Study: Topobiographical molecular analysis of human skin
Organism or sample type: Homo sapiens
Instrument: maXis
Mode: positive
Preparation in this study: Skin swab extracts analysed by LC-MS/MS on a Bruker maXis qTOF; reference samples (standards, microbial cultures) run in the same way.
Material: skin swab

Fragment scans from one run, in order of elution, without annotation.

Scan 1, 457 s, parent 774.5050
673.5325: 5
677.4822: 100
678.4838: 37
679.4852: 9

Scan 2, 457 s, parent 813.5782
133.0853: 6
309.2793: 12
310.2817: 6
339.2860: 4
397.2614: 5
716.5494: 100
717.5537: 37
718.5560: 13
721.5065: 61
810.4892: 5
813.5902: 4

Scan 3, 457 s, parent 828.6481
115.1094: 4
133.1008: 4
149.1306: 4
173.1533: 6
177.1137: 5
231.1970: 5
309.1912: 5
309.2785: 100
310.2838: 18
339.2863: 8
365.1373: 4
419.2415: 12
441.2209: 6
811.5746: 14
812.5802: 9
824.4445: 5
825.4514: 5

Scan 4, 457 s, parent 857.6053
133.0871: 5
227.1970: 5
309.2779: 5
441.2274: 24
442.2396: 5
485.2513: 11
650.4272: 4
760.5786: 100
761.5814: 40
762.5801: 17
765.5333: 63
766.5372: 7
854.6108: 7

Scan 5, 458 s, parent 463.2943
151.0939: 4
339.2867: 22
383.3126: 100
384.3172: 16
419.2472: 9
449.3740: 6

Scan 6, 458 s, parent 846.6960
105.0674: 21
115.1115: 54
173.1543: 100
187.1546: 21
199.1714: 19
231.1958: 33
289.2356: 36
329.2393: 29
331.2135: 23
347.2790: 29
373.2522: 24
399.3308: 21
419.2421: 30
435.2110: 23
435.3487: 31
441.2273: 82
442.2313: 22
721.5057: 36
735.5225: 19
751.4999: 53
752.5134: 25
807.9948: 21

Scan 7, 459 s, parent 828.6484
115.1112: 8
141.1128: 9
173.1526: 64
174.1575: 9
175.1307: 12
231.1960: 39
289.2386: 7
291.2126: 8
309.2780: 100
310.2814: 23
334.3318: 8
339.2886: 22
353.3168: 9
399.3221: 9
405.3169: 9
414.2880: 9
417.3397: 10
419.2418: 18
441.2281: 11
485.2503: 21
623.4649: 16
812.5790: 8

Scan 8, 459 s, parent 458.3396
107.0763: 19
122.1010: 14
129.0877: 16
133.0897: 14
143.1084: 15
151.0961: 100
152.1008: 15
173.1372: 15
215.1315: 18
298.3024: 14
313.2755: 18
361.3301: 63
362.3355: 28
385.3473: 15
399.3409: 14
403.8088: 16
415.2966: 33
417.2792: 18
455.2668: 17
455.3413: 32
456.2734: 29
458.3335: 95

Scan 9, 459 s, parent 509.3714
119.0876: 8
123.1137: 8
133.0818: 10
177.1110: 18
181.0850: 8
195.1190: 8
257.2502: 10
275.8155: 8
283.1748: 42
284.1838: 11
295.2372: 10
299.2902: 16
383.3080: 25
427.3429: 27
428.3436: 13
429.3406: 10
449.7863: 14
463.2685: 12
493.4094: 100
494.4141: 52
507.3210: 8
507.3700: 10

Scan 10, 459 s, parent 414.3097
105.0715: 8
107.0703: 66
117.0907: 14
118.0750: 8
118.0901: 8
137.1264: 8
145.0629: 8
187.0253: 45
201.1618: 9
207.1327: 8
231.0185: 9
275.1402: 8
298.2716: 9
317.3031: 100
318.3088: 25
334.3373: 8
371.3325: 11
396.4183: 9
397.2513: 11
399.3262: 17
411.4597: 9
412.3683: 11

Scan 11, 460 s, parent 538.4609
112.0866: 9
116.0851: 10
133.0859: 45
141.1128: 9
141.1600: 10
161.1031: 12
177.1141: 14
232.0592: 10
232.1349: 9
252.0713: 12
265.1613: 13
283.2625: 100
284.2659: 14
287.1560: 12
287.1816: 9
298.9725: 12
327.2003: 13
435.7468: 11
456.3666: 9
471.1861: 10
475.1850: 9
521.3957: 12

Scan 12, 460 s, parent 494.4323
97.1026: 5
111.0450: 5
117.0747: 5
133.0854: 14
160.9716: 5
169.1889: 5
177.1115: 11
212.2499: 5
227.2069: 7
239.1463: 5
283.1762: 14
283.2642: 100
284.2652: 17
373.2239: 6
417.2589: 6
457.3226: 6
471.1942: 14
472.1949: 5
475.4246: 6
477.3785: 17
478.3775: 10
491.4562: 10

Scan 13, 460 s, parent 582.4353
133.0869: 9
177.1130: 10
221.1366: 8
265.1652: 5
377.2159: 5
421.2416: 5
472.2892: 5
570.9132: 23
571.4149: 27
571.9179: 15
572.4204: 9
573.3908: 7
573.8920: 14
574.3875: 6
579.4258: 70
579.9276: 100
580.4301: 53
580.9290: 19

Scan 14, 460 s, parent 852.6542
173.1515: 25
197.0017: 22
215.8466: 26
232.1985: 39
263.1434: 24
269.1697: 30
339.2850: 32
374.2625: 32
411.3088: 24
419.2437: 42
420.2453: 37
441.2256: 100
442.2300: 41
509.3467: 24
757.5167: 33
758.5267: 31
760.5787: 23
817.4926: 23
848.6676: 39
849.5895: 39
850.5353: 39
851.0699: 29

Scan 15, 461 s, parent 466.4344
95.0874: 7
97.1026: 8
119.0882: 8
133.0857: 26
134.0912: 7
151.0990: 9
167.0956: 7
177.1115: 10
195.1192: 10
239.1491: 91
240.1483: 12
252.0428: 8
299.2934: 8
347.2300: 8
361.3297: 8
383.3210: 8
384.3080: 7
404.1646: 7
436.2117: 7
449.3837: 100
450.3888: 46
451.3938: 15

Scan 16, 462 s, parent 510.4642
89.0561: 4
133.0863: 8
177.0889: 5
177.1112: 13
191.1075: 9
192.1055: 6
205.1216: 6
211.1061: 4
211.2390: 5
221.1376: 8
239.1523: 4
283.1748: 28
285.1823: 6
300.2971: 5
343.3234: 5
344.3376: 4
384.2299: 5
493.4091: 100
494.4131: 27
505.3808: 4

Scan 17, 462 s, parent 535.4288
102.0672: 14
117.0920: 6
124.0793: 7
133.0867: 17
162.9844: 6
331.1677: 7
333.1906: 8
363.7970: 8
371.1012: 8
379.9264: 6
414.7627: 7
417.3336: 9
453.1814: 7
471.1931: 7
518.3790: 6
526.8864: 100
527.3877: 56
527.8909: 19
528.3901: 7
529.3621: 21
529.8666: 20
533.3716: 6

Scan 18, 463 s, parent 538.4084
124.0819: 8
133.0866: 23
177.1118: 9
199.0918: 4
221.1393: 4
309.1926: 4
333.1880: 6
406.2520: 6
406.7517: 5
437.2287: 4
526.8871: 56
527.3895: 44
527.8901: 14
528.3895: 8
529.3672: 29
529.8636: 20
530.3710: 12
530.8710: 4
535.3995: 96
535.9014: 100
536.4009: 56
536.9041: 14

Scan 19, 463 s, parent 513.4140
97.1007: 7
133.0851: 12
177.0893: 7
177.1117: 11
215.1987: 5
221.1371: 5
333.1841: 5
339.2849: 5
363.7829: 7
384.2446: 8
460.8627: 6
504.8739: 100
505.3750: 70
505.8801: 9
506.3773: 18
507.3557: 22
507.8493: 13
508.3432: 6
510.3876: 6
510.4342: 14
511.2854: 5
511.4399: 12

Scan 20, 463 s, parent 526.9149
102.0703: 33
133.0852: 100
177.1127: 40
178.1196: 24
260.0596: 25
313.3090: 51
318.2069: 25
321.1645: 26
333.1910: 25
342.2798: 36
406.2518: 43
414.7603: 60
417.2384: 34
417.7527: 29
451.8503: 25
507.3788: 37
507.4263: 30
518.3690: 85
518.8770: 25
524.4139: 30
525.2918: 30
525.3671: 48

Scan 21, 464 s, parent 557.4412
133.0850: 31
141.1081: 32
178.0797: 30
221.1363: 47
224.0640: 48
311.2949: 38
317.6964: 37
456.2944: 31
478.1975: 32
523.3818: 28
526.8821: 41
546.3925: 30
548.9000: 100
549.3945: 42
551.0356: 32
551.3749: 49
551.8905: 36
554.3588: 42
554.4405: 30
554.6584: 28
555.3036: 32
555.4668: 46

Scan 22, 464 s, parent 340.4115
105.0322: 24
163.0765: 100
224.1176: 29
257.1088: 27
284.2940: 59
323.1878: 31
338.1234: 67
338.3408: 27

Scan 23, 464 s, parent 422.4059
133.0854: 19
151.0982: 7
177.1133: 7
195.1225: 82
196.1257: 7
299.2922: 4
405.3567: 100
406.3617: 19
407.3606: 5

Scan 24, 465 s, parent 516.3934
133.0852: 14
134.0874: 7
177.1124: 11
227.1292: 8
245.1371: 8
309.1926: 6
313.2729: 13
384.2308: 7
392.7487: 10
395.2303: 6
483.3718: 7
504.8750: 80
505.3758: 60
505.8770: 24
506.3750: 8
507.3523: 41
507.8536: 27
508.3581: 10
513.3878: 100
513.8896: 90
514.3889: 32
514.8871: 11

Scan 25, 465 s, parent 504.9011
133.0856: 54
221.1379: 45
227.1260: 35
245.1439: 49
246.1430: 31
313.2713: 52
314.2749: 100
341.7870: 40
364.3083: 37
383.3129: 36
384.2338: 42
384.7373: 32
392.7550: 38
427.3341: 54
469.3594: 37
484.3658: 52
487.3686: 38
487.4035: 65
496.8530: 36
501.8418: 79
502.3298: 38
503.3359: 36

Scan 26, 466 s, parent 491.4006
133.0854: 12
155.1003: 5
177.1113: 7
341.7791: 5
357.3362: 4
362.2218: 6
370.7344: 10
373.2116: 5
377.2158: 5
474.3490: 4
482.8620: 100
483.3621: 56
483.8642: 21
484.3617: 5
485.3379: 37
485.8422: 17
486.3380: 5

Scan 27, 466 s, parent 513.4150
133.0855: 18
171.0949: 9
177.0896: 17
177.1143: 20
190.1859: 9
213.1146: 15
223.1007: 14
247.1720: 9
274.1472: 9
319.1971: 9
322.2484: 9
384.2278: 14
453.3559: 9
499.3958: 10
504.8758: 100
505.3752: 71
505.8782: 31
507.3480: 36
507.8537: 26
510.3857: 9
511.3650: 12
511.8955: 11

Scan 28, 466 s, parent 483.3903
133.0866: 68
141.1122: 32
142.9357: 40
177.1138: 35
225.2544: 32
243.1517: 36
265.1650: 51
313.3088: 38
339.2246: 33
358.3361: 37
362.2204: 80
362.7243: 85
370.7404: 88
371.2420: 36
371.7261: 46
405.3568: 46
463.2551: 33
474.3438: 52
474.8499: 100
476.2993: 34
480.3401: 48
481.3560: 54

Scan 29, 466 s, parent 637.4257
94.0627: 23
112.0875: 23
117.0962: 35
133.0849: 62
154.8438: 26
157.1082: 24
167.1726: 27
196.1766: 27
214.1528: 26
274.1834: 27
298.1685: 25
369.2217: 25
399.3029: 25
559.4210: 32
574.4554: 30
619.4818: 100
620.4754: 75
621.4760: 30
622.4485: 24
627.9557: 32
630.9210: 29
635.4156: 34

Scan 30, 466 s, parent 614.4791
124.0818: 42
133.0839: 52
155.0987: 33
157.0825: 49
213.1104: 99
227.1256: 46
233.1780: 34
313.2738: 52
317.1747: 65
336.1736: 39
359.1739: 100
360.1704: 37
442.5377: 40
447.3311: 34
469.3494: 100
470.3535: 57
483.3548: 40
487.3554: 46
605.9362: 68
606.4391: 75
606.9382: 39
612.4845: 95

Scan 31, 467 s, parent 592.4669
102.0691: 14
111.1179: 15
117.0918: 19
133.0853: 55
155.0997: 14
177.1106: 30
239.1540: 15
298.0757: 14
305.1631: 20
309.1947: 22
340.3237: 13
493.4035: 16
510.4359: 29
515.3954: 33
583.9225: 100
584.4163: 71
584.9293: 21
585.4237: 19
586.3966: 13
589.0759: 14
589.3984: 19
590.3975: 18

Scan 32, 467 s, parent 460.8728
133.0856: 100
177.1152: 31
188.1080: 46
221.1369: 79
265.1656: 61
287.1819: 53
313.2719: 38
313.3057: 53
340.2085: 67
340.7079: 60
341.7777: 37
348.7220: 100
351.1865: 40
357.3318: 67
361.3300: 29
366.7806: 28
383.3111: 49
425.3242: 29
443.3722: 37
452.3361: 90
452.8356: 57
459.2814: 35

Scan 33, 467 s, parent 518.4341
107.0871: 7
123.0761: 8
125.0959: 11
133.0869: 10
171.0981: 7
177.0944: 16
227.1259: 44
228.1280: 15
243.1240: 22
245.1381: 69
246.1410: 25
309.2779: 17
313.2733: 100
314.2740: 8
363.7295: 7
377.2065: 12
481.3516: 8
483.3674: 43
484.3669: 14
503.3836: 8
515.3465: 10
515.3781: 8

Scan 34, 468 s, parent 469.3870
133.0853: 15
177.1123: 7
199.1247: 5
232.1286: 5
340.2074: 8
348.7205: 7
351.2010: 9
351.6996: 5
427.3147: 8
428.3220: 4
452.3323: 4
452.8336: 6
460.8482: 100
461.3481: 55
461.8492: 20
462.3476: 7
463.3265: 62
463.8249: 31
464.3273: 7

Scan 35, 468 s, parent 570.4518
97.1020: 8
102.0701: 7
109.0998: 10
120.9591: 10
124.0826: 7
133.0861: 24
135.1014: 8
165.0560: 9
219.1236: 9
349.1807: 9
368.7670: 7
397.2752: 7
437.2690: 10
539.3915: 9
551.3831: 8
556.6920: 7
561.9086: 100
562.4147: 28
562.9106: 32
564.3827: 29
564.8829: 16
568.4707: 24

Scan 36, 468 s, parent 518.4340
95.0867: 6
107.0849: 7
125.0950: 8
132.0979: 6
177.0884: 7
215.1304: 8
227.1278: 57
228.1331: 17
243.1212: 6
245.1369: 100
246.1412: 20
247.1387: 8
309.2811: 7
313.2740: 71
314.2788: 17
318.6927: 6
321.1698: 6
331.2867: 8
481.3515: 6
483.3671: 36
484.3690: 9
485.3700: 7

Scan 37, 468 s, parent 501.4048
109.1030: 7
125.0961: 9
131.0701: 9
143.1068: 6
171.1013: 10
177.1125: 6
195.1224: 17
196.1220: 10
227.1265: 56
228.1308: 16
245.1390: 100
246.1393: 13
249.2561: 9
313.2726: 72
314.2773: 18
315.2812: 7
322.2804: 6
405.3553: 27
483.3672: 56
484.3694: 12
485.3740: 8
499.3735: 8

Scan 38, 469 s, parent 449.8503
133.0864: 11
141.1269: 6
144.0780: 6
166.0876: 8
177.1131: 13
232.1340: 8
276.1558: 7
318.1985: 7
318.7018: 4
326.7101: 4
329.1884: 17
329.6880: 14
430.8167: 6
438.8344: 52
439.3356: 28
439.8331: 15
441.3123: 100
441.8142: 38
442.3134: 15
447.3493: 6
447.8526: 20
448.3431: 5

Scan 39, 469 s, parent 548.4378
97.1006: 8
102.0686: 17
109.1009: 7
111.1162: 7
133.0864: 44
137.1310: 8
177.1132: 8
383.3576: 9
393.2094: 8
399.3376: 10
406.2466: 8
414.7646: 11
417.2455: 9
471.3637: 13
539.5113: 7
539.8954: 100
540.3956: 84
540.8958: 18
541.3984: 7
542.3707: 20
542.8731: 12
543.3744: 14

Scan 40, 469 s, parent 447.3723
111.0686: 7
133.0860: 16
166.0921: 12
196.0846: 7
276.1538: 8
318.2036: 13
318.6940: 8
326.7117: 12
329.1858: 12
329.6916: 8
427.3687: 8
430.3156: 10
437.2401: 9
438.8355: 65
438.9689: 8
439.3379: 41
439.8344: 13
440.3307: 9
441.3121: 100
441.8141: 46
442.3124: 15
445.3642: 15

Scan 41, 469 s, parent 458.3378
133.0853: 9
151.0966: 28
153.0996: 5
195.1234: 6
299.3025: 5
361.3306: 100
362.3340: 25
378.3520: 5
428.3042: 5

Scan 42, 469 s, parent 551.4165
124.0774: 8
133.0849: 16
177.1109: 12
188.1050: 9
210.1162: 8
230.1549: 8
339.3204: 8
414.7649: 14
427.3362: 7
471.3665: 29
472.3776: 7
539.5009: 7
539.8940: 63
540.3964: 54
540.8979: 15
542.3722: 28
542.8735: 25
543.3779: 12
548.4083: 78
548.9092: 100
549.4108: 62
549.9156: 25

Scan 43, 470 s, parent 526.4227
102.0651: 9
111.0701: 6
133.0843: 17
177.1120: 9
339.2893: 5
362.2221: 6
392.7517: 5
395.2249: 6
485.2497: 6
507.4263: 5
509.3683: 6
510.3749: 6
517.8817: 100
518.3837: 72
518.8864: 30
519.3867: 11
520.3593: 36
520.8591: 17
521.3644: 7
523.3603: 77
524.3639: 51
524.4491: 12

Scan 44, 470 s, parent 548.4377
133.0867: 34
146.0920: 26
177.1086: 19
221.7516: 15
297.2732: 27
332.7722: 14
414.7652: 21
417.2407: 18
417.3352: 15
449.3753: 16
463.8336: 15
466.4113: 38
467.4135: 18
471.3635: 40
531.4250: 20
539.7484: 16
539.8945: 100
540.3958: 88
540.9062: 42
542.3733: 33
546.3717: 20
546.4369: 18

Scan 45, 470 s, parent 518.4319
125.0960: 5
135.0807: 5
227.1287: 61
228.1301: 8
245.1389: 25
246.1402: 10
285.2096: 6
303.2235: 5
313.2733: 24
314.2758: 5
361.3297: 5
479.2323: 5
483.3679: 100
484.3719: 25

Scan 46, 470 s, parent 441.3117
99.1171: 5
117.0892: 6
133.0852: 22
134.0897: 5
135.0830: 5
151.0968: 82
152.0978: 10
195.1754: 5
209.0513: 5
210.1855: 5
221.1344: 6
264.1732: 5
266.2518: 5
291.2029: 5
299.2935: 11
300.3077: 5
341.2395: 6
361.3311: 100
362.3341: 27
363.3395: 10
364.7693: 5
388.4054: 5

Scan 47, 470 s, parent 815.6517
117.0919: 61
133.0865: 93
134.0920: 26
175.0936: 39
177.1123: 91
255.2281: 27
265.1646: 34
309.1952: 26
313.3081: 47
314.3151: 38
353.2147: 39
357.3368: 100
358.3390: 30
379.3644: 30
427.2188: 27
477.2978: 26
485.2486: 31
485.2899: 32
507.4316: 30
529.3600: 29
577.3005: 29
811.5493: 33

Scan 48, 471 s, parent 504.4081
102.0653: 8
111.1160: 7
133.0852: 16
177.1121: 7
195.1245: 7
254.1444: 8
362.2226: 12
370.7364: 11
371.2371: 10
373.2122: 8
405.3581: 7
427.3421: 10
483.3678: 7
487.3968: 11
495.8691: 100
496.3696: 80
496.8755: 24
496.9375: 7
498.3446: 45
498.8492: 7
499.3452: 10
499.8595: 8

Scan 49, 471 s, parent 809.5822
102.0602: 63
163.1130: 74
175.0970: 58
190.1256: 63
233.0840: 50
240.1575: 53
243.2050: 55
255.2377: 50
271.1010: 55
281.2671: 58
308.1691: 50
309.1960: 55
465.2736: 55
479.2211: 58
495.3687: 100
745.5034: 53
766.5052: 53
798.5718: 63
806.0729: 58
806.5233: 68
806.6883: 55
807.5778: 71

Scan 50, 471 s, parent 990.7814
97.1019: 34
109.1002: 30
133.0866: 42
142.9389: 43
187.1520: 34
221.1321: 44
249.2604: 34
383.3118: 85
383.3564: 34
384.3166: 42
384.3529: 32
427.2640: 33
463.2632: 32
481.2892: 32
485.2525: 100
486.2568: 44
487.2478: 57
488.2536: 30
523.3594: 41
973.7024: 68
974.6901: 61
987.6674: 35

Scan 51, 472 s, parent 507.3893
133.0857: 13
177.1144: 17
199.1237: 12
221.1392: 10
232.1274: 14
243.1497: 20
261.1314: 10
362.7220: 13
371.2385: 9
373.2125: 14
393.2078: 10
427.3386: 18
495.8696: 79
496.3714: 100
496.8693: 42
498.3452: 83
498.8474: 40
499.3493: 17
504.3832: 74
504.8837: 93
505.3848: 45
505.8799: 10

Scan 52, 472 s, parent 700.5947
123.1159: 9
133.0863: 13
177.1121: 27
199.1703: 10
221.1404: 12
313.3113: 16
400.4798: 8
401.3556: 10
429.1977: 10
445.4031: 8
459.2780: 14
460.2794: 9
497.3453: 9
527.3904: 9
585.4310: 11
603.4302: 12
649.4409: 10
667.4406: 10
683.5287: 100
684.5284: 33
685.5496: 17
698.5533: 11

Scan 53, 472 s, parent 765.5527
147.1175: 41
149.1258: 45
173.0980: 39
177.1127: 41
182.1272: 45
199.0328: 47
199.0974: 45
212.0458: 43
227.0409: 39
227.2044: 100
234.1749: 39
239.1818: 41
255.1646: 39
299.1512: 39
360.1273: 45
365.1289: 45
427.3143: 41
488.5963: 47
581.4001: 43
752.5988: 49
754.9568: 45
763.4999: 45

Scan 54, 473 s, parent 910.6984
141.0868: 15
151.0964: 15
174.1630: 17
197.1189: 14
289.2384: 17
348.2702: 15
361.3248: 23
378.3570: 28
383.3114: 31
406.2897: 14
455.3799: 16
458.3142: 45
485.2520: 19
555.9608: 17
634.2714: 15
750.5380: 27
891.6650: 15
906.6977: 100
907.6317: 41
907.7016: 52
908.6317: 34
908.9061: 17

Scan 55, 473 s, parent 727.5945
117.0904: 14
133.0859: 100
161.1172: 16
175.0992: 21
177.1129: 91
178.1159: 14
221.1385: 41
265.1648: 32
269.2805: 17
270.2843: 10
309.1935: 28
313.3093: 65
314.3128: 15
327.2023: 10
357.3374: 47
358.3402: 12
397.2468: 20
503.3060: 47
504.3081: 12
639.5036: 12
724.4985: 11
725.4974: 12

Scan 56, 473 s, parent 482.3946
97.1006: 7
133.0847: 7
166.0922: 9
221.1339: 8
348.7254: 10
351.2042: 8
351.7049: 12
383.3130: 40
384.3172: 7
405.3593: 8
463.2654: 20
463.3940: 9
464.2790: 8
473.8561: 100
474.3549: 56
474.8575: 31
475.3556: 12
476.3338: 48
476.8341: 49
479.3479: 10
480.3928: 13
480.4245: 13

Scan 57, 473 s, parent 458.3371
115.1118: 5
133.0846: 6
151.0978: 18
173.1510: 5
361.3298: 100
362.3340: 15
363.3382: 6
378.3572: 5
379.3546: 4
441.3742: 4
455.3336: 4

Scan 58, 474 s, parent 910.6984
378.3534: 9
383.3170: 6
458.3135: 12
749.5610: 5
906.6975: 20
907.6310: 100
908.6346: 55

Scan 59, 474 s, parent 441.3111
94.0666: 7
109.1010: 9
115.1146: 9
125.1293: 7
133.0848: 20
134.0866: 7
141.1647: 7
151.0960: 47
159.1057: 8
165.0893: 7
175.1347: 9
177.1100: 7
204.1533: 7
230.1489: 8
255.2681: 9
295.2610: 7
299.2893: 8
339.1273: 9
361.3291: 100
362.3331: 33
420.2206: 7
438.3361: 8

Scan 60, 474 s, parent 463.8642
173.1529: 9
185.1331: 5
210.1134: 4
243.1794: 9
383.3133: 100
384.3176: 17
452.8462: 9
453.3405: 7
454.3199: 18
454.8280: 11
455.3264: 14
455.8243: 7
461.3646: 5
462.3120: 8
